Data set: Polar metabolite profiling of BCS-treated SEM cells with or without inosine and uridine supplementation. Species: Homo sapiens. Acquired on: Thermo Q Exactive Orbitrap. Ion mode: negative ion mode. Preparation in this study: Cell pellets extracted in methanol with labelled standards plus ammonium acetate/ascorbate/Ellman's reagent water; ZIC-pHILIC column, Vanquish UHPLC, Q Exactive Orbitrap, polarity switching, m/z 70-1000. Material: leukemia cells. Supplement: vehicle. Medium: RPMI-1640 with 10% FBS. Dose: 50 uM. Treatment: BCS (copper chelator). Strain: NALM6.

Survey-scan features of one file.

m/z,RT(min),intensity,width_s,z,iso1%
198.972,14.07,3.3e4,13,-,-
286.912,14.07,3.1e4,56,-,-
222.982,14.07,2.9e4,6,-,-
559.948,14.07,2.7e4,7,-,-
235.079,14.09,1.7e5,33,-,-
562.972,14.09,8.1e4,30,-,-
155.948,14.09,3.4e4,19,-,-
228.000,14.11,3.4e4,24,-,-
211.002,14.11,3.3e4,44,-,-
442.932,14.13,2.4e5,26,-,-
274.950,14.13,5.4e4,45,-,-
219.042,14.13,4.1e4,61,-,-
136.893,14.13,3.8e4,37,-,-
228.161,14.13,2.9e4,11,-,-
89.024,14.15,6.2e5,7,-,-
114.935,14.15,2.7e4,37,-,-
152.048,14.15,2.7e4,17,-,-
128.037,14.17,1.3e6,17,-,-
194.907,14.17,8.3e5,66,-,-
259.046,14.17,2.4e5,18,1,13
208.935,14.17,8.2e4,46,-,-
417.067,14.17,6.9e4,90,-,-
175.019,14.17,6.8e4,21,-,-
207.015,14.17,5.2e4,15,-,-
197.997,14.17,4.8e4,5,-,-
226.987,14.17,3.6e4,14,-,-
199.026,14.17,3.3e4,23,-,-
178.052,14.17,2.7e4,29,-,-
116.930,14.19,4.8e5,65,-,-
277.056,14.19,2.5e5,17,1,14
443.935,14.19,3.8e4,25,-,-
135.058,14.19,3.0e4,67,-,-
157.052,14.19,2.7e4,24,-,-
428.933,14.19,2.6e4,8,-,-
175.087,14.21,3.8e4,29,-,-
210.034,14.21,3.2e4,32,-,-
252.966,14.21,3.1e4,17,-,-
431.046,14.21,2.7e4,11,-,-
213.041,14.21,2.6e4,10,-,-
149.010,14.22,6.8e4,15,-,-
449.057,14.22,2.8e4,11,-,-
138.003,14.22,2.6e4,29,-,-
254.982,14.24,1.0e6,17,1,7
537.978,14.24,4.5e4,39,-,-
398.957,14.24,4.1e4,61,-,-
261.025,14.24,3.6e4,20,-,-
173.083,14.24,2.9e4,27,-,-
328.031,14.24,2.9e4,7,-,-
134.896,14.26,1.3e5,30,-,-
222.983,14.26,3.3e4,28,-,-
456.024,14.26,2.8e4,8,-,-
263.475,14.26,2.8e4,11,-,-
80.965,14.28,7.0e5,13,-,-
117.930,14.28,5.5e4,66,-,-
196.904,14.28,5.4e4,30,-,-
112.939,14.28,5.0e4,21,-,-
190.984,14.28,4.0e4,12,-,-
152.982,14.28,3.8e4,12,-,-
270.976,14.28,2.9e4,17,-,-
263.041,14.28,2.7e4,23,-,-
89.024,14.30,5.9e5,25,-,-
119.000,14.30,2.8e5,16,-,-
314.006,14.30,4.5e4,32,-,-
233.031,14.30,2.7e4,10,-,-
241.218,14.32,3.1e4,12,-,-
197.997,14.34,4.2e4,8,-,-
184.026,14.34,3.4e4,64,-,-
330.980,14.34,2.6e4,10,-,-
291.953,14.36,4.2e4,73,-,-
335.026,14.36,2.6e4,24,-,-
373.041,14.38,1.6e5,17,1,17
609.097,14.38,3.0e4,5,-,-
383.967,14.40,4.7e4,56,-,-
90.028,14.40,2.7e4,11,-,-
156.945,14.40,2.7e4,12,-,-
197.980,14.42,3.3e4,13,-,-
194.047,14.42,2.8e4,32,-,-
83.025,14.42,2.6e4,12,-,-
80.965,14.44,6.2e5,5,-,-
503.981,14.44,4.5e4,42,-,-
360.971,14.44,4.2e4,153,-,-
211.019,14.44,3.0e4,42,-,-
159.067,14.44,2.9e4,28,-,-
77.970,14.44,2.6e4,24,-,-
541.068,14.46,3.7e4,20,-,-
371.975,14.46,3.5e4,48,-,-
151.041,14.46,3.0e4,32,-,-
127.041,14.46,2.9e4,33,-,-
130.052,14.48,3.3e4,14,-,-
313.020,14.50,4.3e4,12,-,-
225.005,14.50,3.9e4,24,-,-
132.032,14.50,2.7e4,18,-,-
207.014,14.52,3.5e4,11,-,-
226.182,14.52,3.2e4,63,-,-
477.052,14.52,3.1e4,24,-,-
150.003,14.52,3.0e4,24,-,-
224.057,14.52,2.6e4,28,-,-
200.009,14.52,2.5e4,14,-,-
356.026,14.54,1.3e5,19,-,-
143.036,14.54,3.5e4,43,-,-
